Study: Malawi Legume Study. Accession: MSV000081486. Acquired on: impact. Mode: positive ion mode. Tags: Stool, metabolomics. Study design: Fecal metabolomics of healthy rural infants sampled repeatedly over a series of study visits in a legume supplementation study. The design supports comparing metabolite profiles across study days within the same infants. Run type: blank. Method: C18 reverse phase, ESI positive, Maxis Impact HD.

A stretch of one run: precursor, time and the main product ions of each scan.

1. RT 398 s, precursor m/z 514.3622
strong (>30%): 81.0308 117.0913 175.1342 186.1236 233.1755
medium (5-30%): 99.0403 99.0819 110.0134 115.0752 118.0929 187.1333 215.1438 244.1629 273.1870 291.2162 314.2013 331.2089 371.2448 389.2538 466.3403 505.3405
weak (<5%): 82.0365 85.1009 157.0979 253.1832 265.2530 349.2596 451.3552

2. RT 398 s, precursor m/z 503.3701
strong (>30%): 117.0908 175.1324
medium (5-30%): 99.0800 101.0969 146.1143 204.1566 233.1749 291.2170
weak (<5%): 86.0967 108.0775 115.0767 116.0790 118.0913 135.0996 193.1448 204.1012 234.1817 292.2586 365.1537 443.2702 445.2782 463.1953

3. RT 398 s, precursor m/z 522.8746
strong (>30%): 117.0922 186.1221
medium (5-30%): 81.0287 98.9811 157.0997 176.1236 184.0793 189.0063 215.1273 215.1474 222.9706 235.1624 244.1638 252.1522 291.2281 317.1814 331.2079 340.8112 341.3022 347.1781 389.2507 457.3200 504.3499 505.3132 514.8614 519.8334

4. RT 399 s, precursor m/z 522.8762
strong (>30%): 81.0311 88.0423 95.0102 115.0811 117.0908 125.0017 175.1348 176.9355 184.0757 186.1227 203.1108 215.1419 278.8777 290.1381 341.3054 348.2039 503.3291 509.4123 518.7873

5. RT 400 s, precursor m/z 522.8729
strong (>30%): 117.0913 186.1275
medium (5-30%): 157.1052 173.0229 175.1384 184.0721 233.1755 244.1668 260.0443 273.1845 291.2177 307.1430 313.1993 341.3063 389.2624 426.2823 447.3001 464.2650 485.1164 499.6539 521.2548

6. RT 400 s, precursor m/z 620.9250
strong (>30%): 212.9225 227.9259 243.9424 245.9354 246.9225 267.9432 269.9384 290.9305 331.9561 393.9715 413.9776 415.9710 455.9847 475.9944 477.9947 540.0063 558.0208 619.3917
medium (5-30%): 244.9263 247.9316 254.9301 266.9275 287.9475 289.9451 291.9352 292.9196 329.9576 349.9665

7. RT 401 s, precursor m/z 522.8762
strong (>30%): 117.0878 118.0934 154.0772 175.1357 186.1229 215.1503 249.1089 273.1863 327.2020 339.3002 341.3122 347.1626 389.2498 449.2539
medium (5-30%): 89.0605 273.0936 366.3444 424.8261 505.2907 505.3368 514.8961 518.0123 521.2601

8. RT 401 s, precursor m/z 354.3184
strong (>30%): 331.3012 338.3469
medium (5-30%): 76.9959 80.9470 95.0155 99.0590 125.0199 127.0921 131.0881 136.0803 147.0779 199.0827 199.8703 220.9402 264.2716 271.0229 289.1553 351.3070

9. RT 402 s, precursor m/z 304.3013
strong (>30%): 304.3017
medium (5-30%): 80.0519
weak (<5%): 151.9382 173.0444 182.1117 212.2386 234.8972 242.2815 245.9471 251.8637 276.9546 288.2443 293.2130 300.0244 302.2811

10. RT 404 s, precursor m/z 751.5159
strong (>30%): 751.5212
medium (5-30%): 314.2458 325.1979 337.1048 425.8118 689.4756
weak (<5%): 99.1155 117.0667 121.0868 136.0080 150.1054 302.3205 311.2310 313.2247 313.2792 457.2522 547.0117 555.6634 690.2141 696.4048 697.0997 703.5573 704.9872 707.9493 716.2975 748.2023 748.5042 749.1055

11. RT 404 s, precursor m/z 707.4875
strong (>30%): 707.4942
medium (5-30%): 184.0732 253.1905 397.9673 566.5076 566.5501 567.5480 607.0594 683.9748
weak (<5%): 123.0796 127.1522 184.0206 196.0470 225.0828 272.0027 305.1373 322.3096 380.3397 414.3399 473.8916 516.2576 520.2057 546.1649 591.0162 646.0077 676.5380 687.4184 703.5711

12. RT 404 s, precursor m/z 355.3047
strong (>30%): 331.2995 338.3427
medium (5-30%): 80.9444 90.9720 95.0166 97.0931 118.0865 136.0780 143.0890 147.0848 148.0853 155.1019 175.1416 195.1389 202.1331 255.1419 268.9558 295.1665 296.1057 297.2542 324.2848 332.3083 340.3527 353.0926 353.1793

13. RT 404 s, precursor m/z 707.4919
strong (>30%): 707.4899
medium (5-30%): 566.5461
weak (<5%): 164.1132 193.0104 206.9295 229.0729 242.2883 266.9045 515.8766 544.2938 567.5516 591.5161 617.8127 618.1288 644.0229 653.0411 654.5010 657.0582 662.0579 666.0858 667.0750 686.3500 687.5086 687.6144 688.0420 704.8233 705.5495 705.5882

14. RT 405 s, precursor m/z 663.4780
strong (>30%): 253.0052 286.9942 312.0513 370.0036 391.1646 408.1513 457.1026 522.2486 522.5280 523.5226 567.0069 615.1389 628.0646 633.1819 661.0729 661.5201
medium (5-30%): 147.1127 302.6951 335.1914 337.0319 395.0108 435.7964 476.2683 575.4553 593.5500 600.3812 606.6040 641.0248

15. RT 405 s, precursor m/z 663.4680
strong (>30%): 663.4659
weak (<5%): 112.9983 167.0534 171.0435 183.0166 193.0255 284.1890 331.2175 337.1048 353.2514 388.2583 432.9977 490.0909 495.1029 519.4749 522.5231 528.9996 529.3171 532.9100 551.3309 553.0161 558.4609 568.9419 603.3521 619.5554 660.5090 661.3918 661.8893

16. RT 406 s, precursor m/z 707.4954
strong (>30%): 707.4879
medium (5-30%): 87.0492 166.0283 167.0686 184.0752 185.0823 210.9247 253.0780 279.1155 279.2195 311.0238 337.1005 340.3000 343.0196 423.9338 429.0706 467.9400 537.0022 565.5259 566.5492 569.1912 581.7167 606.0334 638.5211 656.6896 664.5054 677.4848 705.4304

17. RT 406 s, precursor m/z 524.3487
strong (>30%): 341.3034 524.3492
medium (5-30%): 85.1025 89.0622 98.9843 99.9871 106.0461 155.0095 175.1314 183.0290 184.0679 186.1188 272.1040 298.3493 329.0967 339.2985 340.3004 349.2637 374.1349 462.3484 479.2604 481.1576 496.5919 505.2024 508.3212 521.3389 522.4750 522.6039

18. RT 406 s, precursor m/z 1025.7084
strong (>30%): 1025.6998
medium (5-30%): 168.9857 173.1263 177.1219 186.0744 204.0832 226.9819 291.0235 319.1329 359.0299 384.9427 400.2897 422.8237 513.2236 519.2784 554.5197 587.3633 717.4791 777.5148 827.6991 872.3342 904.0845 914.5770 943.0250 1013.1081 1023.0751 1023.6530 1023.7588

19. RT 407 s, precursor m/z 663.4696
strong (>30%): 663.4668
medium (5-30%): 91.0404 153.0833 165.0574 172.0617 370.0102 478.0020 571.4946 594.5677 634.5250 644.5956
weak (<5%): 135.0691 229.0992 264.2668 282.0112 284.1756 372.8212 451.3445 456.8666 473.2762 481.3947 522.5213 539.9904 544.1873 599.2281 630.0173 634.0062 661.6000

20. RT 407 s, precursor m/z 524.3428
strong (>30%): 524.3423
medium (5-30%): 98.9843 139.0361 184.0701 238.3008 239.0415 260.0544 289.1986 296.3294 302.2050 339.2963 341.3016 397.9740 405.2122 421.2873 485.7806 487.0522 509.4060 509.4584 522.1611 522.5792 522.5953 522.6582
weak (<5%): 177.1079 327.1957 339.2606 342.3336

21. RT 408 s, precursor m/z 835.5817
strong (>30%): 835.5748
medium (5-30%): 184.0686 203.1764 284.0231 349.2217 377.1691 396.2215 558.3193 608.9556 617.1684 687.9383 700.8452 736.0731 774.4036 791.1149 794.5153
weak (<5%): 115.9640 194.9879 207.1068 215.1519 254.9294 267.0016 283.1068 343.2179 413.9499 574.5078 578.5712 795.2383

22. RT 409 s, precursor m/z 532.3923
strong (>30%): 117.0914 175.1337 532.3951
medium (5-30%): 88.0534 99.0806 101.0941 108.0874 118.0929 137.1082 146.1117 195.1533 204.1614 215.0582 233.1529 233.1779 251.1897 291.2170 307.0961 320.2372 349.2564 487.1008 494.3294 497.3185
weak (<5%): 251.1663 269.1895 432.7741 441.0084 486.1170

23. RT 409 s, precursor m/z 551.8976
strong (>30%): 109.0755 117.0922 118.0948 133.0857 186.1223 221.9830 233.1679 235.1497 237.1104 244.1674 244.9445 298.3459 302.7050 350.2389 472.2589 518.9545 531.3517
medium (5-30%): 215.1408 269.0321 462.3719 537.4240

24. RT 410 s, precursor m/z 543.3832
strong (>30%): 117.0909 175.1325 186.1268
medium (5-30%): 81.0316 99.0780 101.0993 116.0778 118.0923 118.1037 157.1024 187.1264 200.9493 215.1457 233.1793 244.1858 273.1874 291.2120 302.2132 313.1992 407.3017
weak (<5%): 244.1624 369.3347 428.3420 486.2528

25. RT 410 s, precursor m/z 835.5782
strong (>30%): 835.5789
weak (<5%): 100.0803 151.9538 175.0091 239.0905 244.1089 265.0129 267.1884 272.1466 318.0935 337.1082 344.0732 376.1943 410.8517 471.9381 478.0183 519.2592 538.9597 630.5167 650.4902 675.5118 708.0232 744.5239 790.9293 793.5510 817.7785 832.0015 833.4618

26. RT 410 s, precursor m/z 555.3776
strong (>30%): 555.3747
medium (5-30%): 104.1113 117.0914 144.0531 175.1279 313.2021 433.0832 525.0261 536.5577 552.6383 553.0624 553.4363 553.8544
weak (<5%): 88.0372 100.0821 184.0738 203.0773 310.6973 316.2751 370.3495 396.1000 410.1498 447.0473 450.8423 495.7708 520.3913 524.3467 540.6835

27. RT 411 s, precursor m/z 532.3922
strong (>30%): 117.0912 175.1328
medium (5-30%): 99.0808 115.0759 118.0941 137.1065 146.1134 176.1374 204.1545 233.1743 291.2166 349.2575 532.3926
weak (<5%): 157.1275 234.1775 262.1954 367.2675 465.3291

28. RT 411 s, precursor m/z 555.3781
strong (>30%): 555.3809
medium (5-30%): 117.0919 184.0736 552.3914 552.6341
weak (<5%): 86.0989 175.1342 186.1244 233.1666 244.1630 273.1385 371.1649 390.2684 393.8419 456.0848 484.7863 530.9252 532.3142 533.3290 545.3640 548.0619 552.5010 553.2735 553.6374 553.8417

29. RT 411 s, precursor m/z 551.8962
strong (>30%): 81.0325 117.0901 175.1319 186.1245 215.1464 244.1687 271.1575 298.3442 331.2054
medium (5-30%): 165.0938 191.0419 233.1725 244.1411 289.1267 407.2527 485.1299 503.0142 505.3269 535.4036 543.3799 543.8802 546.4106 547.3005 547.3912

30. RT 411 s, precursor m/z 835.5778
strong (>30%): 835.5795
medium (5-30%): 288.0838 369.9605 832.6296 832.6775
weak (<5%): 184.0714 190.9995 195.0624 239.2380 302.8918 309.6619 346.7384 487.2558 493.6679 505.3511 535.4542 538.3754 554.0463 559.1996 565.1090 602.2799 607.0676 731.2584 793.5430 818.0809 831.7275 832.7296 833.6665

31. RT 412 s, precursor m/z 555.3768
strong (>30%): 555.3785
weak (<5%): 117.0900 186.1281 244.1636 435.0868 503.7295 512.0394 525.6615 539.2623 540.0510 551.6387 552.3743 552.4254 552.6365

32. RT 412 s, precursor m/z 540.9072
strong (>30%): 81.0327 117.0904 175.1324 186.1253 215.1441 233.1740
medium (5-30%): 81.0120 99.0797 108.0796 115.0806 136.9403 157.1025 157.1590 176.1442 177.1169 244.1581 273.1889 291.1953 291.2126 313.2043 371.2387 389.2512 447.2885 478.1160 487.3171 492.0660 504.3287 505.3376

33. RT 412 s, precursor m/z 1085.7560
strong (>30%): 1085.7593
weak (<5%): 86.0958 117.0952 147.1157 201.1365 225.0350 235.1093 235.1422 330.6509 385.9893 427.1987 485.2772 488.3437 676.4879 766.3141 799.5941 834.2813 843.0696 911.6534 1063.1130 1071.1174 1078.9507 1080.8641 1081.7963 1082.5691 1082.8175 1083.2483 1083.7969

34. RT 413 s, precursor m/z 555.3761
strong (>30%): 555.3749
medium (5-30%): 117.0922 552.6352
weak (<5%): 89.0604 137.1053 175.1361 186.1228 206.0358 215.1234 371.2458 373.1818 413.4249 515.2576 533.7492 533.8771 551.6259 551.6986 552.0015 552.3898 553.3021 553.3525 553.5868

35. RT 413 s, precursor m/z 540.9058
strong (>30%): 117.0904 157.1093 175.1341 186.1264 215.1466
medium (5-30%): 81.0291 99.0791 118.0967 137.1015 176.1393 177.9313 186.0144 204.1563 233.1806 234.1596 235.1729 244.1742 273.1787 291.2209 302.2253 313.1978 314.2026 371.2613 389.2468 431.3062 487.3289 497.2803 506.3409

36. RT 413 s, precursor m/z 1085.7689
strong (>30%): 1085.7601
weak (<5%): 118.0961 186.0513 339.2909 405.9871 527.2585 649.4549 682.6694 716.4101 728.3714 737.0140 798.1520 816.8115 961.0589 981.5008 1011.1456 1012.3105 1014.5513 1046.9838 1068.1656 1073.6094 1075.9176 1077.5935 1081.7780 1081.8402 1082.8141 1083.8173 1084.2440

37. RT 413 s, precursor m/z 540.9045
strong (>30%): 117.0917 175.1364
medium (5-30%): 77.0608 81.0330 99.0809 117.0071 117.0681 157.0842 157.1035 186.1237 206.1165 215.1442 233.1754 260.9252 291.2234 302.2112 313.1907 331.2121 354.3148 371.2374 389.2550 429.2731 487.3413 497.2566 504.2086
weak (<5%): 184.0901 213.1030 273.1811

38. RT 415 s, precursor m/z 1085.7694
strong (>30%): 1085.7574
weak (<5%): 77.0601 117.0880 198.9520 312.1689 337.1147 370.3463 387.2405 399.1616 468.7547 526.2275 561.3638 727.5674 838.0715 863.3195 904.4658 969.5457 973.2281 1005.9350 1007.1096 1010.6993 1039.9530 1041.0787 1047.0959 1081.7852 1083.1808 1083.3546 1083.7401

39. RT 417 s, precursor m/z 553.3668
strong (>30%): 550.6313 551.6338
medium (5-30%): 298.3417 551.2917 553.3614
weak (<5%): 81.0332 106.0576 109.1038 118.0888 273.1399 282.2849 477.7174 499.3040 531.2446

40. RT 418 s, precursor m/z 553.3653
strong (>30%): 550.6298 551.6345 553.3726
medium (5-30%): 298.3469 299.3557 300.3603
weak (<5%): 175.1328 184.0735 194.9145 215.1474 239.0156 239.1208 255.1609 296.3148 325.9774 335.8988 343.0262 362.7719 445.2639 452.0309 462.0024 479.3111 506.1835 517.3090 551.4022

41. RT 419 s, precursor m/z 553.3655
strong (>30%): 550.6284 551.6385 553.3658
medium (5-30%): 117.0917
weak (<5%): 99.0818 195.1258 233.1656 282.1741 298.2191 298.3456 300.3520 376.1966 512.1859 550.3655 550.5610 550.7162

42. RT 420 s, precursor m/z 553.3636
strong (>30%): 550.6307 551.6334 553.3692
medium (5-30%): 184.0716 220.0307 299.3542 445.2615 550.4879
weak (<5%): 87.0433 101.0974 106.0496 117.0888 158.9901 175.1286 241.2699 251.0921 273.1942 320.0497 380.2599 390.2670 398.8618 429.0746 532.0546 545.5773 549.4830 549.5534 551.1673 551.3559

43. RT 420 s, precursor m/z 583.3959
strong (>30%): 583.3957
medium (5-30%): 117.0933 155.0085 186.1196 193.1525 215.1496 453.2938 580.8014
weak (<5%): 146.0543 170.0223 218.9495 253.2146 315.0151 360.7662 434.5345 445.2733 451.2743 467.0169 474.7813 516.9712 540.0571 542.9921 559.5241 565.4904 569.3002 580.2745 580.9285 581.2454

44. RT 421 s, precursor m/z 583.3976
strong (>30%): 583.3956
medium (5-30%): 117.0933 341.3017
weak (<5%): 116.0699 144.0044 165.0312 186.1233 187.0695 244.1671 255.1577 263.8723 271.1127 274.2739 280.9815 283.0189 283.2620 319.8665 355.2369 427.2914 465.3571 486.9931 527.3763 553.3636 562.3727 563.3682 572.4082 581.1532 581.3455

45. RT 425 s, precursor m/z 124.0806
strong (>30%): 84.9298

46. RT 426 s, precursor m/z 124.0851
strong (>30%): 124.0881
medium (5-30%): 83.4161 112.2724
weak (<5%): 83.0571

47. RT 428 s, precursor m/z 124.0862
strong (>30%): 124.0862
weak (<5%): 116.9788

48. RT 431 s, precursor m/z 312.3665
strong (>30%): 312.3621
medium (5-30%): 97.1016 135.1164 137.1305 149.0604 211.9142 248.8497 272.9799 286.3122
weak (<5%): 168.8684 198.1894 199.0639 219.0592 275.1980 285.2851 287.3065

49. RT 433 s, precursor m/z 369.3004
strong (>30%): 369.2956
medium (5-30%): 140.0696 155.0847 256.8324 258.2081 310.3082 324.3232 355.2873 359.2409
weak (<5%): 83.0508 86.0562 163.1317 191.1398 225.1634 227.1359 249.1425 279.2427 279.9612 281.2159 292.3110 324.2019 332.1978 335.6561 346.1644 353.3312 367.2134 367.3079

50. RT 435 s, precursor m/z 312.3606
strong (>30%): 312.3640
medium (5-30%): 90.9758 125.0618 148.0829 149.0681 230.1434 247.1950 248.2301 272.1710 275.1272 293.2971

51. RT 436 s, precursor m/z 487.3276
strong (>30%): 487.3240
medium (5-30%): 157.1251 286.1634 299.2470
weak (<5%): 99.0832 116.9740 127.0786 133.0858 166.0942 206.1448 234.1787 281.1209 289.9207 372.2512 449.3700 466.1987 466.3344 466.7922 476.3300 485.2741
